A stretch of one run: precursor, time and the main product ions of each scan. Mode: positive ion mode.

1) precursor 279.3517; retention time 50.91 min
m/z	Relative
133.148	2
141.086	6
149.090	74
173.149	2
201.134	50
205.150	40
219.154	100
243.201	7
255.923	2
261.148	3

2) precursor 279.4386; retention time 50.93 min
m/z	Relative
149.100	100
173.152	2
201.144	18
205.134	37
215.242	2
219.126	84
223.152	8
233.278	2
252.804	2
273.836	4

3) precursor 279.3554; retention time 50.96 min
m/z	Relative
149.113	65
191.023	1
201.141	25
204.757	5
205.147	36
219.126	100
261.166	5

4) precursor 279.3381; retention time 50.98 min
m/z	Relative
149.106	54
175.211	3
191.153	5
197.179	5
201.081	23
204.813	3
205.150	24
219.110	100
243.267	3
250.992	3

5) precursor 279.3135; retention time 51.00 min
m/z	Relative
149.070	65
161.179	2
191.164	3
201.092	9
205.159	24
219.130	100
223.210	2
233.101	2
255.179	3
261.229	5

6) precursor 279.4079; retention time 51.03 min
m/z	Relative
149.100	85
167.128	5
201.085	13
205.062	25
219.118	100
223.179	4
225.180	1
256.023	2
260.305	2
261.244	3

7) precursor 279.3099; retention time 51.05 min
m/z	Relative
149.103	72
158.898	3
163.155	7
167.067	5
201.132	13
204.263	4
205.126	22
219.132	100
223.103	4
261.191	6

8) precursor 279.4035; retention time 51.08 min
m/z	Relative
149.108	83
201.117	9
205.137	43
213.117	9
219.152	100
221.054	4
223.180	6
235.148	4
237.961	5
261.240	6

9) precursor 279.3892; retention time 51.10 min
m/z	Relative
149.126	100
163.211	5
201.102	24
204.793	5
205.094	35
219.133	80
223.210	3
233.211	4
255.930	4
261.156	10

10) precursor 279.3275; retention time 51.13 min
m/z	Relative
149.085	48
173.210	2
174.085	1
201.117	16
204.117	2
205.068	30
219.138	100
223.085	1
243.211	2
261.241	7

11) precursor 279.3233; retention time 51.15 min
m/z	Relative
149.137	82
153.148	2
161.086	2
167.180	3
173.203	2
175.210	2
201.159	13
205.137	25
219.134	100
256.180	2

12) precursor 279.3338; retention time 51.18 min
m/z	Relative
149.105	83
173.143	3
201.179	15
205.096	22
219.141	100
221.086	2
223.075	5
243.082	3
250.086	5
252.150	1

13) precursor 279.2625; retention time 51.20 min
m/z	Relative
149.137	91
167.180	6
191.165	7
201.013	9
201.207	2
204.808	2
205.171	45
208.242	4
219.129	100
237.086	6

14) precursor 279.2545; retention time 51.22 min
m/z	Relative
149.101	67
165.179	5
191.193	2
201.081	8
205.160	33
215.055	2
219.135	100
237.866	1
247.211	2
261.242	4

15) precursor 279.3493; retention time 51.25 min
m/z	Relative
149.119	89
189.054	2
201.116	18
205.085	36
215.211	3
219.150	100
223.168	2
243.248	2
261.264	4

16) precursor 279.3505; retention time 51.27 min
m/z	Relative
149.071	94
151.117	4
193.242	3
197.180	7
201.195	12
205.171	40
215.148	5
219.108	100
223.166	5
242.211	8

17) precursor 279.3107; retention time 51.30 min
m/z	Relative
149.077	67
191.178	1
201.209	8
205.102	30
209.023	2
219.151	100
223.234	6
243.117	4
261.159	4

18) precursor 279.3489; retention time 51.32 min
m/z	Relative
149.112	74
173.179	2
189.179	1
201.107	24
205.139	39
215.211	2
219.125	100
261.166	3

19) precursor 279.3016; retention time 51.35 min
m/z	Relative
125.086	3
149.118	90
191.205	3
201.077	18
205.138	60
215.151	5
219.123	100
233.209	5
243.091	4
261.113	6

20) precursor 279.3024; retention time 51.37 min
m/z	Relative
135.180	2
149.119	100
173.086	4
175.148	3
191.211	4
201.110	17
203.931	2
205.083	51
219.155	97
251.148	2

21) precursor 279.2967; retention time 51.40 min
m/z	Relative
149.162	100
173.148	3
191.117	5
201.096	24
205.153	31
219.114	68
220.180	4
223.277	6
225.211	5
261.227	8

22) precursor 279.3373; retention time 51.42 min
m/z	Relative
149.128	77
171.054	3
201.113	25
205.139	36
215.141	3
219.106	100
223.205	7
233.210	2
243.117	3
261.131	9

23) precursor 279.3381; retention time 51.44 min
m/z	Relative
149.111	76
173.076	3
191.148	2
201.128	16
205.134	53
207.179	5
219.110	100
223.093	8
243.148	3
250.947	2

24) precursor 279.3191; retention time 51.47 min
m/z	Relative
149.116	80
157.148	3
197.211	8
201.117	18
204.855	11
205.112	28
219.096	100
223.079	2
251.020	3
261.148	10

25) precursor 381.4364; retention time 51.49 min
m/z	Relative
147.145	16
165.154	13
181.150	36
197.176	48
201.202	23
215.176	58
225.142	39
243.141	100
261.192	71
275.234	24

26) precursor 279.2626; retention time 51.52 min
m/z	Relative
149.134	95
172.210	5
173.148	3
201.198	18
205.153	34
219.107	100
220.179	3
223.273	10
238.023	6
261.212	5

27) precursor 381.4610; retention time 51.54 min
m/z	Relative
169.141	14
181.185	15
187.168	14
197.172	30
199.248	14
215.153	41
225.132	23
243.181	91
261.160	100
275.151	29

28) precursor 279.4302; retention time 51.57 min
m/z	Relative
149.123	93
159.101	4
197.086	4
201.076	16
205.162	45
215.086	5
219.096	100
230.934	6
255.024	4
261.201	9

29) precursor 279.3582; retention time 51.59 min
m/z	Relative
149.116	83
201.059	19
205.119	39
219.121	100
223.201	3
225.148	4
238.031	3
242.180	2
243.148	4
261.196	6

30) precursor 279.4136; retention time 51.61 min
m/z	Relative
137.179	3
145.148	3
149.145	87
161.180	2
201.121	17
205.134	51
219.136	100
223.242	3
250.961	3
261.194	9

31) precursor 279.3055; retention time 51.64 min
m/z	Relative
149.137	79
171.178	1
201.152	34
205.152	34
219.109	100
223.191	5
243.116	2

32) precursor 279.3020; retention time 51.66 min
m/z	Relative
149.085	49
191.204	1
201.098	15
205.126	31
219.125	100
238.113	4
261.203	10

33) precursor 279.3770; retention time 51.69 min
m/z	Relative
149.140	93
173.055	3
179.117	2
191.054	2
201.144	25
205.163	41
217.180	3
219.136	100
220.242	6
243.211	4

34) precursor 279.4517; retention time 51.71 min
m/z	Relative
149.111	76
167.186	2
191.151	3
201.114	6
205.048	26
205.234	6
219.121	100
221.179	3
223.103	9
261.269	8

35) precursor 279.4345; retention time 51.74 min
m/z	Relative
131.117	2
149.173	100
166.992	3
189.086	3
201.179	24
205.135	22
219.107	62
221.148	4
223.209	3
260.992	1

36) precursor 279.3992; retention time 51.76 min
m/z	Relative
149.094	100
166.992	2
191.242	3
201.126	15
205.140	45
219.122	87
238.773	4
243.211	2
261.167	5

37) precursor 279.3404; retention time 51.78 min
m/z	Relative
149.132	55
167.054	2
201.136	12
204.756	4
205.131	32
219.136	100
243.180	1
255.929	1
257.086	4
261.229	6

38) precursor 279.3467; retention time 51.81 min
m/z	Relative
149.123	71
167.129	8
191.117	5
201.177	15
205.106	57
207.117	2
215.145	4
219.105	100
223.131	6
261.179	2

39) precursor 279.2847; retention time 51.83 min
m/z	Relative
149.128	57
171.148	2
173.086	5
201.074	17
205.142	40
219.116	100
223.148	3
233.180	6
237.273	3
261.175	5

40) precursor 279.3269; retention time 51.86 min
m/z	Relative
149.094	78
165.117	2
197.086	3
201.163	19
205.150	55
219.096	100
221.148	3
223.146	6
233.148	3
251.086	5

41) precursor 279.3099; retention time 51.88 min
m/z	Relative
149.137	100
165.117	5
201.084	31
205.153	74
219.171	94
261.187	13
261.992	4

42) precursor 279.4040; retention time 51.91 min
m/z	Relative
149.136	61
173.148	3
191.148	2
201.106	15
205.107	41
207.023	3
215.232	7
219.159	100
223.115	9
261.187	3

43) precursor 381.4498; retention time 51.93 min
m/z	Relative
181.151	15
197.176	27
201.148	26
215.196	53
225.178	20
233.225	15
243.176	100
261.212	55
275.209	24
293.223	18

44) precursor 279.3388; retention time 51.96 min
m/z	Relative
149.118	100
189.148	2
201.102	11
204.181	2
205.102	37
219.090	61
220.023	3
221.242	3
223.055	2
260.179	4

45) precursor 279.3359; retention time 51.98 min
m/z	Relative
149.116	90
173.210	3
187.117	3
191.229	1
195.242	5
201.112	25
201.991	1
205.127	52
219.103	100
223.087	10

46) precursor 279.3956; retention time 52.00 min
m/z	Relative
149.128	100
159.086	3
162.180	2
194.210	2
201.109	13
205.145	43
219.124	87
243.242	2
261.211	2

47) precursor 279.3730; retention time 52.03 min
m/z	Relative
149.156	90
159.086	5
164.086	9
201.101	22
203.994	2
205.124	61
217.054	3
219.125	100
223.170	13
243.055	5

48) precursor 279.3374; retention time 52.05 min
m/z	Relative
149.125	100
159.143	2
167.172	3
191.145	9
199.023	4
201.107	14
202.960	2
205.169	42
219.103	94
223.148	3

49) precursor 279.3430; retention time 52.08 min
m/z	Relative
149.109	74
200.210	2
201.132	19
205.140	56
219.123	100
223.242	2
243.188	8
250.961	1
259.117	4
261.152	9

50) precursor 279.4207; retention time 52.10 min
m/z	Relative
149.078	90
187.179	2
201.113	11
203.835	4
205.133	75
219.104	100
223.172	7
233.148	4

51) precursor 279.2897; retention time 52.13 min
m/z	Relative
149.114	83
150.117	2
187.148	2
201.051	9
205.158	100
217.116	3
219.124	82
223.089	7
255.930	4
261.211	5

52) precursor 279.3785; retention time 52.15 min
m/z	Relative
109.939	2
149.104	63
181.179	2
201.074	9
201.255	1
205.108	38
215.148	5
219.105	100
251.149	3
261.716	1

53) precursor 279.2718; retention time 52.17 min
m/z	Relative
149.133	54
191.204	3
201.110	10
204.119	1
204.808	6
205.094	33
219.129	100
223.023	6
225.117	3
255.930	1

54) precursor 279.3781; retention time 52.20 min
m/z	Relative
149.132	82
171.180	5
201.123	16
205.148	51
219.104	100
223.156	2
233.197	1
238.992	6
255.992	5
258.931	3

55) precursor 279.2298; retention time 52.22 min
m/z	Relative
149.116	100
165.180	2
191.086	1
201.125	16
205.094	49
219.145	75
223.234	5
242.304	3
251.179	7
261.242	4

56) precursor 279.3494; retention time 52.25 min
m/z	Relative
149.105	100
167.177	11
173.180	1
201.201	20
205.142	50
219.074	87
243.294	8
260.991	2
261.245	2

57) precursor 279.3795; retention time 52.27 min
m/z	Relative
149.141	73
167.055	3
201.155	18
203.210	2
205.141	68
219.107	100
237.939	3
243.134	2
247.211	4
261.267	12

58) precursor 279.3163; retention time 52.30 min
m/z	Relative
109.118	6
149.142	100
201.095	23
204.765	2
205.095	37
219.112	84
221.149	2
222.086	3
223.086	4
261.165	7

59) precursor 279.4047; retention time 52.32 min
m/z	Relative
149.129	100
201.128	20
203.117	1
205.050	35
219.146	90
233.117	2
234.960	1
243.109	3
261.161	11
269.149	6

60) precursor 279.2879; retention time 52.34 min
m/z	Relative
149.126	100
191.096	3
201.083	10
201.243	2
205.129	38
215.169	2
219.109	90
221.125	8
223.104	6
261.143	4

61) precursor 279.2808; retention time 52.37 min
m/z	Relative
149.148	59
163.179	3
191.149	2
201.095	10
205.136	48
219.127	100
220.023	6
232.179	3
243.148	3

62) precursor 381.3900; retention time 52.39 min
m/z	Relative
171.174	28
181.216	24
197.178	63
199.153	29
215.209	68
225.158	43
243.175	100
261.163	85
275.205	47
293.201	26

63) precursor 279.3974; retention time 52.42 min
m/z	Relative
149.156	65
167.102	3
179.178	2
191.209	2
201.094	23
202.086	2
205.117	43
219.125	100
223.152	8
243.199	2

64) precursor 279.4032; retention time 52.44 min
m/z	Relative
121.146	4
149.112	95
167.001	4
201.145	22
205.148	59
219.136	100
236.929	3
243.148	2
255.929	4
261.195	10

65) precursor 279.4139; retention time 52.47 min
m/z	Relative
149.146	60
191.101	5
201.130	11
204.762	5
205.131	38
219.127	100
233.117	4
243.179	4
251.146	6
261.148	4

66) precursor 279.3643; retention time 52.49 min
m/z	Relative
149.137	88
163.148	3
173.080	6
199.211	3
201.143	16
203.040	12
205.184	24
219.128	100
223.211	4
243.179	3

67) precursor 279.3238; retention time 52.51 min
m/z	Relative
141.117	7
149.089	95
179.180	3
191.148	5
201.183	21
205.062	80
205.243	13
217.116	3
219.124	100
261.149	4

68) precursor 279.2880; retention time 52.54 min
m/z	Relative
149.111	98
177.179	10
191.023	3
201.095	16
205.194	24
219.111	100
223.180	3
233.243	3
243.142	3
261.221	11

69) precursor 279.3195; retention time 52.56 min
m/z	Relative
149.123	100
187.211	4
201.113	44
204.857	11
205.166	47
215.133	8
219.138	89
223.128	4
233.117	5
261.218	4

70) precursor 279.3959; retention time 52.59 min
m/z	Relative
149.124	83
191.117	2
201.103	34
204.068	1
205.102	46
219.115	100
220.182	6

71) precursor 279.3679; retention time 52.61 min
m/z	Relative
141.023	3
149.136	100
167.023	2
191.139	5
201.118	18
205.138	18
219.168	68
261.055	6

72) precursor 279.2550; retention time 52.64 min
m/z	Relative
149.079	80
191.086	2
201.140	21
205.126	53
219.099	100
241.898	2
243.118	5
261.144	5

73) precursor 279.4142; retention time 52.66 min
m/z	Relative
149.090	62
163.134	8
167.086	2
201.153	10
205.125	42
215.113	7
219.126	100
223.095	2
261.150	7
261.287	2

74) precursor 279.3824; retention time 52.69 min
m/z	Relative
149.110	100
191.086	7
197.148	3
201.111	33
205.103	35
219.127	71
220.207	5
223.159	6
243.132	3
261.153	4

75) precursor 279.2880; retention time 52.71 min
m/z	Relative
147.023	3
149.123	100
191.177	4
201.051	5
205.096	38
219.107	85
223.124	9
237.273	2
251.117	4
260.992	2

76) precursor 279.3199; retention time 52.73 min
m/z	Relative
149.099	95
163.189	6
169.117	4
201.121	26
205.130	48
215.148	7
219.119	100
223.163	5
237.273	5
260.994	6

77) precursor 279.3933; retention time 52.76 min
m/z	Relative
149.140	71
150.022	2
173.148	4
201.104	13
204.806	3
205.090	31
219.117	100
223.117	2
251.179	2
261.086	5

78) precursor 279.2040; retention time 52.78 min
m/z	Relative
149.094	90
167.123	5
201.090	23
201.210	3
205.157	31
219.125	100
223.229	3
225.129	3
243.131	4
261.264	5

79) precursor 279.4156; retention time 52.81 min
m/z	Relative
149.126	86
162.055	4
167.157	4
191.093	9
201.176	9
205.156	27
215.211	5
219.139	100
223.166	4
243.162	8

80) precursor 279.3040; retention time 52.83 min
m/z	Relative
149.118	71
201.144	18
205.109	58
206.960	3
215.240	7
218.148	3
219.138	100
223.276	5
243.181	3
261.203	15

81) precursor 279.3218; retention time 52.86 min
m/z	Relative
149.109	63
197.242	3
201.113	5
204.903	7
205.170	26
215.185	4
219.146	100
233.263	3
243.104	3
261.199	7

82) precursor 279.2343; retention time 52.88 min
m/z	Relative
149.104	100
159.116	2
167.037	5
173.179	2
201.206	17
205.184	29
219.112	87
223.123	4
243.146	8
261.085	4

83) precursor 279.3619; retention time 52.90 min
m/z	Relative
149.121	94
167.086	4
173.055	3
191.182	5
201.165	20
205.148	53
219.115	100
223.078	6
243.120	7
261.159	10

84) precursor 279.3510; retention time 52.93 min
m/z	Relative
149.128	36
191.116	2
201.084	15
205.143	31
219.108	100
221.210	3
243.211	2
261.147	2

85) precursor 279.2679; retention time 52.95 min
m/z	Relative
149.103	57
163.055	1
173.210	1
201.100	9
204.142	1
205.141	17
219.139	100
241.086	1
243.260	6
259.273	2

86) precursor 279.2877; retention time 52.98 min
m/z	Relative
135.180	3
149.069	81
179.148	3
190.963	5
201.143	23
205.071	34
209.179	6
215.117	3
219.091	100
222.242	9

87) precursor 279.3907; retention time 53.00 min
m/z	Relative
149.134	86
191.109	4
201.134	23
205.178	52
209.242	3
215.119	3
219.152	100
220.023	4
223.111	7
261.148	2

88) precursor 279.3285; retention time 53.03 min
m/z	Relative
149.142	85
164.930	3
201.109	40
205.147	49
219.144	100
223.183	7
242.946	3
243.178	5
251.086	3
261.148	3

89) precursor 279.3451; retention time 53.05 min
m/z	Relative
149.110	98
159.117	2
171.117	3
187.154	4
201.145	11
205.110	61
215.117	2
219.135	100
223.185	7
243.117	3

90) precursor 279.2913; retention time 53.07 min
m/z	Relative
149.114	100
201.105	21
205.136	40
219.127	92
223.215	8
231.180	10
233.210	3
251.085	4
255.898	4
261.274	6

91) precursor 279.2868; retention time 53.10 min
m/z	Relative
149.129	57
172.055	3
190.994	4
201.144	27
205.124	35
219.109	100
219.268	10
220.087	5
238.055	1

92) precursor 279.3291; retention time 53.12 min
m/z	Relative
95.117	2
149.137	92
167.117	2
169.196	2
173.055	2
201.157	11
205.115	39
219.111	100
233.172	4
261.242	2

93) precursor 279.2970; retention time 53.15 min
m/z	Relative
149.153	96
173.086	2
199.117	5
201.086	15
201.253	1
205.160	69
219.106	100
222.959	1
261.195	12

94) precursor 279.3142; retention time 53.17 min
m/z	Relative
147.180	2
149.125	83
173.090	3
175.148	3
201.112	17
205.130	55
219.112	100
223.140	4
255.804	2
261.160	3

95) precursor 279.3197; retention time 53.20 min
m/z	Relative
149.129	70
187.086	2
201.128	19
205.117	34
215.180	5
219.136	100
243.054	7
261.226	9

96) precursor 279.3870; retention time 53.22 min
m/z	Relative
139.117	4
149.113	100
191.103	9
201.079	7
204.777	6
205.126	54
219.128	100
220.117	4
243.055	4
261.185	15

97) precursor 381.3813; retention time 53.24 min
m/z	Relative
181.183	19
187.218	18
197.183	28
201.127	12
205.205	12
215.182	46
225.167	14
243.186	100
261.166	65
275.102	14

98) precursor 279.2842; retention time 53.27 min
m/z	Relative
149.131	58
159.178	6
167.210	2
201.054	11
205.150	51
217.210	1
219.124	100
223.093	4
249.273	2
261.190	2

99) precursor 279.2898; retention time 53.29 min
m/z	Relative
149.137	100
167.148	2
191.117	2
201.123	29
204.094	1
205.155	61
219.125	82
223.086	2
237.147	2
243.183	8

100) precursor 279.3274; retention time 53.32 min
m/z	Relative
149.092	77
171.179	3
201.089	27
205.138	38
215.208	3
219.118	100
223.239	8
225.273	4
237.930	2
261.117	2

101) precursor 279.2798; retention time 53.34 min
m/z	Relative
93.117	1
149.134	66
159.085	2
191.123	3
201.062	12
205.138	41
215.224	3
219.122	100
233.228	2
258.117	2

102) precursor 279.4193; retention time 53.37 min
m/z	Relative
149.129	91
177.023	2
201.177	17
205.153	46
217.224	4
219.125	100
223.179	2
225.148	3
243.207	4
261.159	3

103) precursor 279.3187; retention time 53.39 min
m/z	Relative
149.140	100
155.024	3
171.210	3
173.211	5
205.181	53
215.274	2
219.143	78
233.273	4
237.291	6
243.167	18

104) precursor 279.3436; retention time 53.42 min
m/z	Relative
149.089	94
171.179	2
201.118	21
205.132	35
219.125	100
243.211	3
261.255	13

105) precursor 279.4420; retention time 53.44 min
m/z	Relative
109.086	2
149.128	70
167.179	3
201.210	9
205.102	51
207.086	3
219.100	100
220.086	3
236.242	5
261.278	7

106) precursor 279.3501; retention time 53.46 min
m/z	Relative
149.126	73
197.148	2
201.133	35
205.128	42
215.237	1
219.117	100
223.097	4
243.162	6
261.248	3
276.867	7

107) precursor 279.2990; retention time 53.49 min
m/z	Relative
149.128	80
167.054	2
173.117	2
189.211	5
201.123	16
205.082	46
219.145	100
233.121	2
243.223	9
261.261	5

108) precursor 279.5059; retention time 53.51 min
m/z	Relative
149.137	80
173.046	9
201.109	27
205.169	32
219.123	100
220.992	3
223.023	2
237.946	4
243.164	3
261.169	5

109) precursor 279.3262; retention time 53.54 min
m/z	Relative
149.122	98
167.170	5
201.194	16
204.147	2
205.189	28
219.143	100
261.242	3

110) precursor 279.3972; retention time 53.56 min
m/z	Relative
149.117	74
167.109	2
171.023	2
191.200	2
201.117	21
205.137	36
219.114	100
223.103	3
243.242	2
261.165	2

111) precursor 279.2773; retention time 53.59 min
m/z	Relative
149.094	100
167.086	5
172.997	3
201.112	19
204.852	12
205.232	17
219.140	61
220.242	3
233.242	4
261.257	5

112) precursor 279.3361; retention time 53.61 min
m/z	Relative
149.120	100
159.086	5
167.054	3
187.086	3
191.024	4
201.079	13
205.043	34
219.127	93
223.242	5
233.208	7

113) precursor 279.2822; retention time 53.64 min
m/z	Relative
147.116	1
149.104	57
173.108	5
191.147	1
197.095	4
201.131	10
201.248	2
205.160	58
219.155	100
223.208	2

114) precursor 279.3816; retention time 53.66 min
m/z	Relative
149.137	95
196.992	3
201.153	31
205.106	55
215.121	3
219.167	100
220.086	2
223.119	7
243.148	4
261.055	3

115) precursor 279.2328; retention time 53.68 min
m/z	Relative
149.129	100
201.114	11
203.117	8
205.162	27
218.148	5
219.109	62
223.125	5
233.180	3
243.252	3
261.087	2

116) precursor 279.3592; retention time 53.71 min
m/z	Relative
93.023	2
107.148	2
149.101	44
163.179	2
191.148	3
201.041	15
204.812	2
205.127	28
215.122	2
219.134	100

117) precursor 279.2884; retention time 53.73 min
m/z	Relative
149.103	74
191.212	4
197.148	2
201.119	19
204.769	8
205.165	47
215.179	2
219.114	100
223.187	14
261.172	6

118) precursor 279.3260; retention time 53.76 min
m/z	Relative
149.098	71
201.129	28
204.180	7
204.829	6
205.139	46
215.150	3
219.150	100
243.134	4
248.242	5
261.304	3

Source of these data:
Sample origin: Chlosyne lacinia
Study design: Plant-insect interaction between Tithonia diversifolia and the butterfly Chlosyne lacinia was profiled by untargeted LC-MS/MS. Extracts of plant leaves and of insect feces, larvae, pupae, butterflies and eggs were compared to follow how plant metabolites are processed.
Sample: extract: methanol:water 7:3; material: larvae; method: positive mode, ion trap
Title: C.lacinia e T. diversifolia
MassIVE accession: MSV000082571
